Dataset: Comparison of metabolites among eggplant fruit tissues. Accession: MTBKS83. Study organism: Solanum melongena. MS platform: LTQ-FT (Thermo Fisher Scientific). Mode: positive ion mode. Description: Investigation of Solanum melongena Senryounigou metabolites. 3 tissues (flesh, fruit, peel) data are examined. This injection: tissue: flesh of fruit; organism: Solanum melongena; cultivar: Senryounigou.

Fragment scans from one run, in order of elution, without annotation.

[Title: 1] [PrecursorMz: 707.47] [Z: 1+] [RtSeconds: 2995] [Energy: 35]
Peak m/z	Height (%)
317.33	3
595.44	100
596.55	29
689.35	3

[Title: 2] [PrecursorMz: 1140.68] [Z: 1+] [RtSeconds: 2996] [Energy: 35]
Peak m/z	Height (%)
1010.53	3
1053.61	3
1081.62	100
1082.65	59
1083.69	18
1084.74	6
1111.74	3
1121.66	37
1122.63	22
1123.67	10

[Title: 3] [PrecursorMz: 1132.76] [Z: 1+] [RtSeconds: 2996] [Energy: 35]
Peak m/z	Height (%)
665.30	3
1043.49	4
1101.48	100
1102.60	4

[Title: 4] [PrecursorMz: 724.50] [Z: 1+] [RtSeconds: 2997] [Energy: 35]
Peak m/z	Height (%)
595.49	100
596.43	4
707.34	27

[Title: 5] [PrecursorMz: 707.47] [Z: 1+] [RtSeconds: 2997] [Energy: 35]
Peak m/z	Height (%)
595.51	100
596.60	18

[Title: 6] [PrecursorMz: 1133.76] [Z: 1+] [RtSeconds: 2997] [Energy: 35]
Peak m/z	Height (%)
1101.51	100
1102.49	50

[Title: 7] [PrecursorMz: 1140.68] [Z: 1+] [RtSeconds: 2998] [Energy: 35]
Peak m/z	Height (%)
1010.54	5
1011.65	4
1053.58	4
1081.63	100
1082.65	60
1083.65	23
1084.74	5
1111.60	3
1121.70	39
1122.65	24
1123.66	9

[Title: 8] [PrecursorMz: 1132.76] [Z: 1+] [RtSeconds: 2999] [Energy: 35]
Peak m/z	Height (%)
665.45	3
1101.47	100

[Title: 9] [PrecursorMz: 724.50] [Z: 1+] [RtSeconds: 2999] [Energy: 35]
Peak m/z	Height (%)
595.45	100
706.78	3
707.43	24

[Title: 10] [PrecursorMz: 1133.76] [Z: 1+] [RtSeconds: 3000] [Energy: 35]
Peak m/z	Height (%)
1043.52	3
1101.45	100
1102.48	48

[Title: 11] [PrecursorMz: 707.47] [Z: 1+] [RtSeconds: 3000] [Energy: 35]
Peak m/z	Height (%)
595.50	100
596.66	19
689.42	3

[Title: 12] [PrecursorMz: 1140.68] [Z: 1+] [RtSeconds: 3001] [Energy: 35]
Peak m/z	Height (%)
1010.63	5
1053.67	3
1081.63	100
1082.68	51
1083.66	20
1084.65	5
1111.76	4
1121.70	36
1122.64	21
1123.71	10

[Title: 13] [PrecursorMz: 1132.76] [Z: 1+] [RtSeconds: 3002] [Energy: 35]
Peak m/z	Height (%)
1043.59	3
1101.43	100
1102.51	3

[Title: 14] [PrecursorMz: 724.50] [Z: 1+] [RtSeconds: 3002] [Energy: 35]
Peak m/z	Height (%)
595.50	100
707.34	25

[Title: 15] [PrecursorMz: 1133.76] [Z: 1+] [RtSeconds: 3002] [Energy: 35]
Peak m/z	Height (%)
1101.45	100
1102.56	44

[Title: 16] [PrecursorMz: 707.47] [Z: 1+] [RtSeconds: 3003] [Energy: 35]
Peak m/z	Height (%)
317.33	5
595.47	100
596.56	21

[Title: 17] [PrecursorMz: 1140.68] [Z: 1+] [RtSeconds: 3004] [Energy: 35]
Peak m/z	Height (%)
1010.56	5
1053.62	4
1081.67	100
1082.69	50
1083.66	19
1084.55	7
1121.70	37
1122.68	22
1123.67	10

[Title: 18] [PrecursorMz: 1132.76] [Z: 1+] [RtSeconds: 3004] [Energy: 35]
Peak m/z	Height (%)
1043.53	4
1101.46	100
1102.49	4

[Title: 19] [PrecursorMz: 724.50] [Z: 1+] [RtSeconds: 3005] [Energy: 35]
Peak m/z	Height (%)
595.48	100
707.47	25

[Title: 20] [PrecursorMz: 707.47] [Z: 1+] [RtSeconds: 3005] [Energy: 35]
Peak m/z	Height (%)
317.38	3
595.50	100
596.50	24

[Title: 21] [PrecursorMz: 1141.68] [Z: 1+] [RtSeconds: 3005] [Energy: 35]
Peak m/z	Height (%)
1010.67	6
1053.66	4
1081.61	100
1082.66	58
1083.68	25
1084.69	8
1121.66	39
1122.69	25
1123.71	9

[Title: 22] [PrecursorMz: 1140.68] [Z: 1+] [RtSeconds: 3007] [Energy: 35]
Peak m/z	Height (%)
1010.73	5
1053.63	3
1081.64	100
1082.71	55
1083.66	22
1084.71	8
1121.65	36
1122.68	17
1123.70	9
1124.68	4

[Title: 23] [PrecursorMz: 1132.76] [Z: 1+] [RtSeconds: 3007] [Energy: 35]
Peak m/z	Height (%)
1043.51	4
1101.48	100
1102.54	4

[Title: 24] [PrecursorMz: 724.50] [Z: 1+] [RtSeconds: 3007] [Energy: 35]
Peak m/z	Height (%)
595.50	100
596.48	4
707.35	24

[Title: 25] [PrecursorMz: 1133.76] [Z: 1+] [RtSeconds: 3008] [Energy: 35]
Peak m/z	Height (%)
1101.41	100
1102.50	53

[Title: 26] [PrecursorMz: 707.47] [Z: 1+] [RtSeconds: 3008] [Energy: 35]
Peak m/z	Height (%)
317.37	4
595.51	100
596.55	24

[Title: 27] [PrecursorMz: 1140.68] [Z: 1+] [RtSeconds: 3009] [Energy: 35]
Peak m/z	Height (%)
1010.63	5
1053.67	4
1081.61	100
1082.68	54
1083.71	20
1084.74	6
1111.89	4
1121.63	42
1122.68	24
1123.74	10

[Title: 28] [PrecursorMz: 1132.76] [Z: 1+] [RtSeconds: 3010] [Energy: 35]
Peak m/z	Height (%)
665.47	5
1043.38	4
1101.43	100
1102.48	5

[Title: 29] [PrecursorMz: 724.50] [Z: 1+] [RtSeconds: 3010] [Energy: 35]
Peak m/z	Height (%)
595.44	100
596.51	5
707.40	24

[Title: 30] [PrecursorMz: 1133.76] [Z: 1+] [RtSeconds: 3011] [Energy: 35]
Peak m/z	Height (%)
1043.50	3
1101.45	100
1102.52	48

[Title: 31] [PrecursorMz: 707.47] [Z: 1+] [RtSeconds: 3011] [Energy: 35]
Peak m/z	Height (%)
317.29	4
595.46	100
596.52	20

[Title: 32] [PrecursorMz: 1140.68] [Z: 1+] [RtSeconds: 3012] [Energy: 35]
Peak m/z	Height (%)
1010.51	3
1011.65	3
1053.49	4
1081.64	100
1082.64	59
1083.67	22
1084.61	4
1111.67	3
1121.67	36
1122.67	24
1123.65	9

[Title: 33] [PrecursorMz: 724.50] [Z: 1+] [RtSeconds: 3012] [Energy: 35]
Peak m/z	Height (%)
595.48	100
596.67	3
707.35	21

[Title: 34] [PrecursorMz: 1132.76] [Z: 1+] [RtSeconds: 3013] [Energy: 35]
Peak m/z	Height (%)
1043.52	5
1101.43	100

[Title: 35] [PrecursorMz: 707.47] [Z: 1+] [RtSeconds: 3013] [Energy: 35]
Peak m/z	Height (%)
317.32	3
577.60	3
595.51	100
596.50	22

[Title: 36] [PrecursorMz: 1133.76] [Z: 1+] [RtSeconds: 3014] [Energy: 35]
Peak m/z	Height (%)
1101.43	100
1102.52	44

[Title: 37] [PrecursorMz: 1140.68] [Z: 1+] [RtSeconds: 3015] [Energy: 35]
Peak m/z	Height (%)
1010.54	5
1053.66	4
1081.67	100
1082.65	60
1083.61	23
1084.73	6
1111.76	3
1121.67	39
1122.73	22
1123.70	8
1124.63	3

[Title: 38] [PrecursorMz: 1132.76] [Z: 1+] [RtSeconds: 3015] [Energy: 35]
Peak m/z	Height (%)
1043.53	3
1101.46	100
1102.54	4

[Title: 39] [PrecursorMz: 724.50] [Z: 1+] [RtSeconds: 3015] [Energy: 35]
Peak m/z	Height (%)
595.44	100
596.51	4
707.38	23

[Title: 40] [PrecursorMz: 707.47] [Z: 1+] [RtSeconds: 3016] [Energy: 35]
Peak m/z	Height (%)
317.32	4
594.93	3
595.53	100
596.61	24
